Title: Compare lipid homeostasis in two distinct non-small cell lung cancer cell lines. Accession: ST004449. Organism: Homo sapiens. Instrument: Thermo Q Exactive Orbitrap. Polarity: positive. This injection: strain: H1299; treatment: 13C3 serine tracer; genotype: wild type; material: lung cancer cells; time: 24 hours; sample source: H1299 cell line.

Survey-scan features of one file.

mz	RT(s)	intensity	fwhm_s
516.208	844	1.7e5	6
1155.856	844	1.6e5	5
858.621	844	1.5e5	5
790.575	844	5.8e5	6
721.507	844	5.7e5	5
731.492	844	3.2e5	5
1095.890	844	2.2e5	11
1583.220	844	1.8e5	15
608.382	844	1.5e5	3
566.551	845	1.1e6	5
733.594	845	7.3e5	6
1558.215	845	4.7e5	5
1325.902	845	2.7e5	4
635.540	845	2.6e5	4
1075.898	845	2.4e5	12
1111.782	845	2.3e5	5
804.588	845	2.0e5	10
547.545	845	1.9e5	10
940.955	845	1.8e5	12
551.314	845	1.8e5	5
1118.982	845	1.8e5	10
734.571	845	1.1e6	16
1116.777	845	9.7e5	6
782.651	845	6.7e5	9
741.563	845	5.0e5	6
517.447	845	4.5e5	5
648.629	845	3.4e5	7
589.414	845	3.3e5	8
608.525	845	3.3e5	12
596.525	845	2.7e5	4
579.907	845	2.6e5	7
817.555	845	2.4e5	4
1236.986	845	2.2e5	16
841.592	845	2.2e5	4
552.554	845	2.2e5	3
1279.962	845	2.1e5	12
850.573	845	2.0e5	4
701.409	845	2.0e5	4
1156.770	846	1.4e6	6
630.618	846	4.8e5	7
